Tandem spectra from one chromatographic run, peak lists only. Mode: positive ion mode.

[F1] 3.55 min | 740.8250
740.8237 100
738.4255 13
738.3104 23
737.4182 15
737.3223 24
737.0869 11
720.2889 18
697.2787 14
666.2717 14
657.2870 14
647.2802 17
645.2514 13
607.2760 12
582.7475 12
582.2541 11
556.3655 11
555.8589 18
555.3489 49
553.3097 17
550.7877 11
547.1879 13
524.3084 15
484.3178 12
425.2296 21
414.2422 11
413.2386 58
328.1892 15
314.1435 11
290.1728 36
272.1175 13
217.1152 31
215.1458 13
189.1246 34
189.0886 16
120.0797 20
86.0969 11

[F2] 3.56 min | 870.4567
870.4559 72
741.4167 4
740.3647 11
739.3621 34
722.3538 9
721.3458 12
641.2888 4
640.2910 26
638.7845 4
630.3311 12
629.3305 39
628.3270 100
626.2817 4
623.2845 6
622.2785 18
612.3022 5
611.3040 7
610.3154 6
512.2449 3
511.2501 5
498.2416 6
497.2337 27
494.2278 3
481.2162 3
480.2114 8
469.2359 7
399.1655 11
398.1653 38
380.1567 4
359.2291 8
287.1333 7
285.1541 8
270.1081 7
215.1397 5

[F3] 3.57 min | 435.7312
416.7453 12
400.1661 10
399.1686 15
398.1677 52
380.1521 12
370.1711 35
352.1600 9
313.7016 9
288.1370 12
287.1340 60
271.1139 9
270.1108 41
263.1344 12
256.1223 10
243.1313 14
240.1310 12
231.1702 16
229.1546 14
226.1558 10
225.1274 10
216.1403 10
215.1383 100
213.0851 45
201.1226 16
197.1267 17
187.1448 9
186.0857 11
185.0915 19
173.0597 10
136.0735 13
132.1002 21
129.1023 17
120.0775 14
110.0699 15
103.0512 9
86.0972 9

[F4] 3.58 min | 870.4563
870.4548 66
852.4402 5
741.4047 5
740.3646 13
739.3600 32
723.3546 4
722.3511 7
721.3517 14
641.2950 6
640.2938 19
630.3333 8
629.3313 37
628.3277 100
626.2896 4
623.2836 4
622.2849 13
612.3006 5
611.3027 6
610.3156 6
512.2374 5
511.2440 5
498.2396 6
497.2343 28
480.2057 4
469.2408 12
400.1737 4
399.1694 13
398.1650 50
380.1544 7
370.1720 7
287.1319 10
285.1564 7
270.1071 11
243.1346 4
215.1400 4
213.0859 9

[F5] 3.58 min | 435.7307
399.1670 39
398.1636 100
370.1756 13
328.1658 18
307.1769 17
301.1153 15
288.1377 18
287.1353 78
271.1199 13
270.1061 45
269.1651 22
269.1249 17
267.1230 19
265.1517 12
226.1518 18
225.1198 15
217.1222 12
216.1373 17
215.1377 57
213.0852 61
211.1414 17
201.1265 28
197.1303 33
186.0890 20
183.1133 13
181.0994 17
152.1090 13
147.1145 17
143.0444 16
136.0753 13
129.1038 30
120.0823 35
103.0570 12
87.0982 13
86.0981 44
84.0425 20

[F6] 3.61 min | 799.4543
799.4452 8
796.3851 5
781.4350 6
614.3585 30
613.3550 100
596.3491 7
595.3458 10
585.3648 13
514.2839 11
513.3082 13
512.3080 60
501.2785 10
500.2713 19
484.3041 5
472.2860 5
467.2763 4
455.2376 6
413.2382 6
401.2033 9
400.2257 9
399.2224 57
383.2150 4
371.2242 4
314.2042 5
301.1594 10
300.1555 61
288.1525 11
288.1172 5
284.2010 7
215.1357 9
213.1605 6
201.1212 6
187.1067 17
187.0706 7
176.0956 4
129.1026 6

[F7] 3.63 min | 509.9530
509.9529 90
488.2300 12
479.1590 12
461.2376 16
450.2360 12
416.2848 16
386.1732 28
344.1425 40
332.1182 16
281.1147 37
279.1711 65
277.1171 48
268.1736 19
246.1839 28
235.1082 23
231.0592 31
229.1547 36
229.1203 34
203.1013 17
203.0672 23
201.1237 70
187.1088 17
186.1246 20
185.1629 14
185.0542 16
183.1101 17
166.0845 20
159.0813 18
136.0793 28
132.0979 14
130.0690 13
130.0467 14
129.1032 56
121.0821 14
120.0816 100
84.0810 21

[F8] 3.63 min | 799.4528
797.3740 12
781.4547 13
686.3939 9
615.3588 10
614.3930 8
614.3495 18
613.3504 61
596.3544 12
595.3538 22
592.7995 8
586.3675 10
572.9107 8
521.7145 8
514.2886 12
513.3008 24
512.3043 40
500.2701 32
455.2489 9
450.1797 8
413.2242 9
401.2400 9
401.2059 11
400.2319 16
399.2228 100
355.1978 8
300.1548 58
288.1564 31
277.0416 8
272.1615 9
230.1553 10
229.1553 8
215.1433 14
213.1666 8
204.0813 8
187.1098 42
187.0724 15

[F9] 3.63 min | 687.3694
687.3693 60
685.3783 15
590.2983 9
589.3038 37
588.2997 100
572.2906 10
568.2951 8
538.2908 9
523.2978 11
522.2900 20
494.2964 8
492.2637 10
491.2534 26
455.2123 10
423.2256 34
345.1365 8
342.1973 10
326.1708 9
324.1540 12
299.1652 12
267.1272 8
265.1523 8
231.0575 8
229.1180 13
228.1370 8
227.1034 16
215.1384 14
213.1098 8
211.1449 8
199.1062 10
197.1627 8
197.1265 38
187.1088 12
169.1319 24
126.0534 10
120.0813 11

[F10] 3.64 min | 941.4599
941.4606 53
939.4352 8
938.9114 6
938.4517 7
919.9725 7
782.8415 6
776.3716 6
763.8492 6
760.3633 8
743.3583 11
742.3463 31
741.3427 100
703.3752 12
661.3190 8
659.3363 6
644.2803 9
637.0221 7
589.3054 6
586.2830 8
577.2911 7
531.2031 10
504.2464 16
503.2474 21
411.2610 7
404.1856 9
383.2620 6
375.2138 12
374.2078 26
350.1399 8
348.1381 7
293.1098 9
211.1439 11
204.0850 8
201.1198 8
166.0848 10
120.0793 9

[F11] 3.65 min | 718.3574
718.3561 100
716.4028 76
715.3725 24
709.8419 16
688.3618 16
687.3450 24
636.8279 22
636.3181 18
635.8162 27
627.3055 17
607.8091 22
601.3384 15
600.2872 17
599.2973 51
578.7947 19
487.2128 22
486.2188 72
483.1983 14
461.2422 23
459.2438 17
373.1357 56
371.2335 17
358.1765 16
357.1818 17
281.1349 15
280.1301 93
251.1040 15
246.0773 18
235.1016 15
231.1693 26
216.1008 21
215.1401 29
201.1229 35
187.1486 14
120.0792 20
86.0943 17

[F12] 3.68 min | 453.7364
451.2250 74
417.2455 55
416.1913 14
343.1554 17
304.1605 27
302.1651 17
298.1389 35
288.2033 53
281.1141 36
279.1620 19
271.1765 23
269.1183 20
263.1060 16
254.1573 40
249.1210 19
238.1194 22
231.0795 17
230.0750 100
229.1538 25
226.1211 18
213.0489 18
202.0811 81
201.1217 63
197.1270 16
185.0553 40
184.0686 20
173.1282 94
171.0446 16
167.0443 16
166.0848 15
147.0784 14
130.0651 17
129.1011 21
120.0816 38
102.0604 14
86.0973 16

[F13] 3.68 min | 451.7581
436.7068 13
433.2196 17
418.2425 13
417.2436 69
402.2098 16
401.2163 17
351.6954 18
305.1593 11
304.1587 19
298.1420 23
291.1316 28
288.2036 29
282.1154 12
281.1129 26
280.1259 11
271.1772 24
263.1069 22
259.1569 11
235.1138 12
233.1663 20
230.0759 100
229.1526 25
217.0984 12
202.1259 12
202.0802 64
201.1217 31
189.1224 11
185.0971 13
185.0542 37
184.0748 35
173.1294 89
132.1066 13
129.1010 12
120.0796 49
113.0725 11
86.0942 26

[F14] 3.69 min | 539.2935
537.3385 14
536.7047 9
513.2709 9
496.2476 9
474.2664 10
423.2700 14
421.2754 10
373.1896 9
361.1843 18
325.1484 13
308.1895 13
297.1233 12
295.1590 17
295.1303 10
279.1653 13
277.1181 11
261.1579 32
245.1846 11
243.1346 10
241.0824 9
235.1106 11
234.1665 14
233.1648 83
225.1241 14
215.1400 38
201.1255 12
199.1019 10
197.1253 25
183.1491 10
169.1327 13
136.0753 9
132.1008 22
120.0800 100
115.0857 11
110.0696 13
86.0958 10

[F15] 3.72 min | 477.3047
469.2501 6
468.2425 31
440.2495 6
397.2076 34
369.2071 15
364.2137 6
355.1567 7
332.2333 4
331.2346 16
308.1770 6
307.6739 15
300.1552 8
285.1250 8
284.1227 47
279.1637 4
274.1182 4
263.1405 5
256.1296 4
243.1296 5
233.1643 6
228.1787 13
227.1757 83
218.1522 7
215.1380 18
200.1824 12
200.1394 6
199.1802 100
183.1497 4
182.0874 4
166.0812 7
155.0813 8
147.1104 4
136.0722 4
129.1033 7
120.0817 10
86.0965 8

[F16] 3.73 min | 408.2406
408.2427 26
402.2256 20
401.2325 43
384.1974 21
373.2317 74
367.2419 34
360.0943 16
356.2074 20
351.6917 21
342.6882 24
339.2480 17
328.0251 16
326.1698 69
325.1574 18
302.1681 35
287.1520 27
279.1565 16
277.8213 15
270.1625 26
261.1218 17
259.1511 33
255.1353 18
254.1613 100
242.1991 19
242.1258 25
237.1330 56
223.1595 15
212.1486 21
205.1193 16
185.1031 28
183.1409 18
171.1088 15
129.1018 36
120.0815 16
112.0848 20
86.0951 19

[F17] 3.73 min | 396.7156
304.1556 9
288.2025 11
283.1559 3
277.1180 10
271.1752 6
269.1210 8
251.1200 3
249.1225 9
233.1651 4
230.1193 3
229.1173 5
226.1174 3
202.1249 5
201.1233 100
184.0980 5
183.1095 6
175.1168 13
158.0917 3
156.1014 25
141.1010 11
120.0796 30
115.0495 5
86.0959 5

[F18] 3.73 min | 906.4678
906.4683 100
904.5146 1
904.4200 3
903.7410 2
903.5095 3
902.5132 3
900.4562 1
898.1552 1
890.4412 2
861.3154 1
856.6368 1
844.1654 1
843.1221 2
831.6025 1
793.3956 2
763.4162 1
750.9054 1
677.3916 5
564.3187 2
560.3049 2
558.3185 1
527.6558 1
523.3118 1
471.2555 3
458.2429 1
454.2303 1
343.1616 3
334.1373 1
325.1888 1
289.2025 1
288.2047 2
216.0994 2
215.1401 1
187.1160 2
176.1088 1
173.1232 1

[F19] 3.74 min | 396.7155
304.1630 6
288.1998 8
287.1354 4
286.1497 3
277.1163 8
271.1774 11
269.1230 5
251.1126 3
249.1230 11
229.1161 4
227.1046 3
226.1188 5
202.1244 6
201.1227 100
183.1127 16
175.1179 5
156.1011 27
141.1016 8
120.0816 18
112.0871 4
86.0983 6

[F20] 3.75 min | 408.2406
408.2407 28
401.2284 41
385.2055 18
384.2134 16
375.2378 11
374.2382 16
373.2286 42
372.1859 11
367.2423 52
352.2097 11
349.2391 11
342.6915 14
333.1868 13
327.1783 17
326.1710 100
322.2248 13
302.1752 25
293.1554 19
292.1892 25
284.1567 12
263.1371 19
259.1592 14
254.1608 97
245.1303 11
237.1365 28
211.1540 13
201.1227 28
197.1643 22
197.1285 11
185.0975 12
184.1482 12
183.1503 14
129.1035 19
127.0841 14
120.0824 35
86.0953 12

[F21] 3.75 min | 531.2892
531.2832 10
481.7034 4
472.7574 4
472.2534 5
424.2240 7
414.1486 4
411.2234 4
410.2142 4
402.2100 5
401.7141 6
369.1779 4
362.2059 9
351.6971 4
350.6873 6
342.1839 5
313.1538 4
300.1518 9
295.1754 5
278.0393 5
277.0431 11
276.0400 48
263.1375 7
248.1167 5
217.1435 4
217.0838 4
216.1408 11
215.1385 100
205.0962 5
201.1261 4
197.1296 4
187.1438 5
187.0997 7
157.1319 5
136.0735 4
120.0803 18
86.0993 4

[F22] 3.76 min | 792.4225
792.4255 100
789.9286 9
778.0936 9
680.3430 13
679.3351 13
661.3516 11
641.3246 10
635.2788 11
627.3192 16
620.2925 11
617.2949 10
555.2980 11
540.2296 9
504.2387 12
477.1396 9
401.1936 13
400.2222 11
388.0957 20
366.1411 13
337.1843 13
268.1365 9
263.1331 11
245.1374 15
245.0814 9
244.1618 12
243.1285 10
229.1608 19
229.1139 21
228.1330 14
217.1228 13
215.1373 17
213.1657 10
201.1207 10
189.0854 9
187.1099 14
167.0815 11

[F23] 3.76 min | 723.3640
723.3661 58
721.3878 35
721.3092 11
720.3898 41
717.6949 11
717.3514 14
717.0353 14
711.8636 9
711.0756 9
710.8621 12
652.6528 10
646.6493 13
637.8584 10
637.3756 12
629.8278 10
629.3397 10
608.3149 12
598.3147 8
559.2346 9
558.2567 17
489.2617 9
459.2188 9
390.2029 9
360.2262 9
316.1148 12
300.1860 12
247.1395 14
243.1307 9
229.1545 24
214.1633 9
213.1600 50
201.1234 23
185.1634 100
158.0868 10
136.0786 15
129.1018 8

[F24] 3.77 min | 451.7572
449.2424 5
417.2473 4
402.2292 4
401.2284 16
384.2042 7
373.2323 7
352.1999 5
351.6988 14
342.6930 3
302.1713 10
293.1597 4
259.1536 3
255.1638 3
254.1608 24
237.1338 12
230.0757 7
201.1223 12
185.1023 9
174.1320 10
173.1280 100
128.1072 4
120.0809 4
118.0870 5
87.0554 3
86.0961 6

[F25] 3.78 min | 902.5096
902.5105 100
899.4649 5
898.3909 6
893.2961 4
892.9000 4
879.8924 5
871.3709 5
862.3748 9
861.4089 7
861.1369 8
858.0862 4
841.2209 4
838.4066 5
834.8563 4
810.4626 4
740.8726 4
698.8354 4
667.2036 6
599.2838 5
554.7438 4
470.3047 5
469.2305 5
456.2235 5
455.2202 4
431.2515 5
384.2046 5
371.2037 5
308.1283 4
304.1471 5
269.1622 4
245.0890 5
229.1236 7
215.1381 4
204.0915 5
120.0790 5
102.0557 4

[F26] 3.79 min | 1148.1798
1148.1835 100
1146.5544 3
1146.3811 3
1145.9731 3
1145.2174 2
1142.5769 3
1137.5436 2
1135.1838 2
1131.0146 2
1114.0215 3
1101.8687 3
1071.9176 3
975.2799 2
965.6254 2
949.9628 3
938.3879 2
918.7321 3
918.5916 2
874.3992 2
836.3713 3
826.3333 2
754.1389 2
748.3405 2
694.3325 3
690.2491 3
667.3704 3
632.3229 3
583.2706 3
558.2558 2
543.2715 2
467.1826 2
168.0600 2

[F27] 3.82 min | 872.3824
872.3806 100
870.6246 3
870.4066 10
870.1242 4
869.8787 9
869.6409 5
869.4597 2
869.4039 3
868.4089 2
868.1275 3
867.5364 2
866.8718 2
862.3822 3
862.1268 2
861.6589 4
861.4081 2
861.2950 2
861.1511 3
844.6511 2
844.3682 2
844.1387 3
843.8713 3
843.6218 2
843.4077 3
730.3547 3
487.2402 2
367.2231 2
366.2022 3
357.1467 2
279.1273 2
253.1148 2
229.1518 2
163.0573 2

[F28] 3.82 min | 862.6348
862.6393 8
861.1337 100
860.8834 58

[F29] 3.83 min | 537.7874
528.7789 21
520.2612 14
497.5692 11
468.2042 13
423.7294 16
397.2047 13
376.1308 11
359.2245 11
356.1414 11
345.1641 12
310.1118 15
297.1515 12
287.6916 12
274.1032 17
267.1153 12
263.1380 39
263.1089 10
260.1932 22
247.1287 10
245.1873 17
243.1375 12
235.1062 13
229.1150 24
211.1435 13
202.1227 10
201.1216 100
187.1066 20
183.1493 13
182.0804 14
166.0820 11
160.0433 12
159.0957 11
136.0728 12
129.1009 10
120.0824 25
86.0954 14

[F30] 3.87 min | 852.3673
852.3671 100
850.6414 9
850.4050 23
850.1127 11
849.4498 9
849.3969 16
849.1197 23
848.8703 16
848.6156 9
848.4254 9
847.8508 9
845.3586 9
844.3958 20
844.1249 43
843.8751 31
843.6216 45
843.3834 32
843.1193 20
841.3557 11
837.8497 12
822.1353 8
807.9997 21
799.9136 9
730.3701 8
705.2928 8
645.7590 9
639.3595 10
580.7314 8
495.2144 11
356.1906 9
318.1022 8
215.1390 12
204.0928 9
180.0806 8

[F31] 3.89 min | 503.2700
503.2629 41
453.7405 29
451.2248 48
440.2743 31
417.2487 48
414.2384 35
409.6884 35
399.2354 31
397.2040 89
343.1609 43
329.1387 81
326.1710 33
313.1196 29
298.1311 29
288.2017 100
288.1245 30
279.1690 29
277.1215 31
274.1181 42
230.0770 34
229.1489 43
214.1189 60
202.0802 45
201.1231 52
197.0934 59
186.1219 51
173.0587 29
169.0997 42
166.0869 36
159.0906 43
136.0765 34
127.0879 28
120.0816 41
112.0874 48
110.0685 29
86.0950 32

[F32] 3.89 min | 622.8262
619.8773 8
614.3281 8
613.8199 8
603.1129 9
559.7098 8
557.7883 8
540.0114 13
499.2793 8
458.2304 15
457.2239 26
439.2127 20
429.2324 37
412.2122 12
411.2247 12
364.1652 9
360.1538 10
359.1644 20
358.1598 100
330.1630 17
325.1808 9
312.1570 11
265.1497 8
263.1366 8
245.0775 52
240.0990 24
229.1175 11
227.0660 17
215.1381 19
211.1505 8
207.1126 8
201.1223 14
187.1386 9
182.0864 9
120.0814 27
116.0752 8
86.0932 11

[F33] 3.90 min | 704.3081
704.3153 8
676.8669 7
640.3088 11
620.8502 8
573.2119 11
564.3111 8
546.2172 9
545.2206 14
525.3098 7
509.2186 14
497.7626 7
481.2260 9
465.2054 15
447.2344 7
393.2050 7
388.1318 15
387.1317 100
370.1028 11
342.1971 7
318.1761 11
306.1250 18
304.0973 11
301.1539 25
245.0800 7
240.0968 29
230.1480 7
229.1562 7
228.1335 7
222.0910 13
200.1416 17
193.0941 9
184.0730 8
159.0905 23
136.0750 24
130.0621 13
86.0972 12

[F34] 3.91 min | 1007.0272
1007.0265 100
1005.4997 4
1005.4252 4
1005.2111 3
1004.5137 4
1004.4748 3
1004.3380 6
987.4277 3
965.4054 3
948.9207 3
907.7513 4
898.9033 4
879.6542 3
878.1321 4
875.6891 3
870.4560 3
870.1383 3
865.1558 4
859.3865 4
857.3680 3
853.1332 4
852.3619 3
844.9982 3
844.1369 3
843.6202 9
839.2288 3
817.6760 3
768.2945 5
766.4538 4
703.3812 3
629.3402 3
606.3193 4
602.8311 4
588.8123 3
442.1958 3
413.2066 3

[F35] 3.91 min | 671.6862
671.6862 6
669.6858 9
669.5062 10
669.4139 11
669.3023 11
669.0950 9
665.8909 10
655.0964 7
639.3757 5
585.3028 8
544.2956 17
458.2674 7
457.2683 33
431.2111 17
394.1258 6
340.1907 6
323.1716 10
318.1264 10
312.6626 6
264.1430 15
263.1374 100
230.1239 5
229.1557 11
212.1422 9
159.0957 11
136.0773 10
130.0669 14
120.0807 20

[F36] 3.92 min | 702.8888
702.8887 100
701.3636 10
700.8204 8
700.3563 18
699.9875 9
699.9106 9
694.8696 8
694.3430 9
694.3149 10
693.8246 7
692.3037 8
667.0991 8
620.3400 29
611.3381 7
590.6606 8
573.2126 9
563.8066 22
545.2421 10
470.2680 8
387.1314 42
358.1678 9
318.1795 8
279.1591 10
263.1306 11
245.0738 9
243.1297 11
229.1472 10
227.0987 8
219.1409 8
217.0750 9
203.1341 7
187.1091 7
186.1262 10
130.0595 10
129.1033 8
120.0798 12

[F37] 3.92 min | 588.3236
588.3234 33
575.3483 9
573.3344 31
529.7820 12
515.7866 11
505.2541 10
495.2693 11
494.7807 8
494.2707 13
460.2538 19
457.2307 10
410.2394 9
356.2157 9
345.1865 8
345.1473 9
344.1769 39
344.1418 11
263.1364 11
262.1659 10
261.1574 61
245.1861 13
243.1329 11
234.1638 13
233.1640 100
231.1023 8
229.1248 9
227.1744 32
215.1381 13
201.1203 8
199.1812 29
189.1243 9
187.1389 11
132.1039 8
121.0837 11
120.0806 47
86.0983 9

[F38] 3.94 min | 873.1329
871.6112 7
871.5273 7
871.4763 9
871.3958 15
870.3800 14
869.9201 6
869.8676 12
869.6366 19
869.3664 10
868.8737 6
865.1514 6
835.4329 10
780.4227 13
730.0381 6
691.3676 6
679.3433 6
643.0032 6
614.2297 6
557.3074 11
513.2996 5
472.2337 6
465.2081 7
464.2135 7
458.2371 8
430.2599 6
407.1915 6
389.1782 7
373.1788 6
280.1361 17
279.1334 100
129.0999 6

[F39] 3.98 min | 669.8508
669.8537 23
667.8459 14
667.3853 16
666.1419 15
664.3344 22
655.3735 15
623.3111 14
587.3063 22
574.6383 13
573.7915 15
555.2921 13
539.2527 66
539.2112 16
412.2871 15
355.2771 21
343.1761 16
329.1385 32
314.1752 14
314.1528 15
313.1542 60
300.1547 21
265.1455 15
264.1427 35
263.1372 100
258.1062 20
229.1518 31
227.1012 25
215.1411 27
211.1428 16
201.1233 14
193.0951 15
187.0711 25
173.1276 23
166.0864 23
159.0864 14
120.0797 56

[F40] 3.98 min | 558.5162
520.6891 13
509.2248 14
497.2491 22
493.2257 18
480.2007 17
464.6844 12
429.1458 17
401.2388 18
398.1726 42
381.1469 13
380.1457 100
360.2125 17
353.1544 26
316.1668 16
313.1877 20
301.1571 20
299.1676 16
287.1317 13
286.1415 14
285.1928 14
279.0955 17
270.1115 14
263.1450 17
252.1075 16
251.1048 66
229.1541 21
223.1065 68
215.1376 28
201.1239 47
187.1007 12
173.1280 17
166.0874 23
160.1045 21
159.0932 42
147.1109 22
130.0704 14

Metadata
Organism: Homo sapiens
Acquired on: maXis
Clinical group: cystic fibrosis
Method: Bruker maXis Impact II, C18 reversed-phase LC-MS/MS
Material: sputum
Extract: ethyl acetate and methanol
Study: Longitudinal CF Sputum Samples
Keywords: Cystic Fibrosis
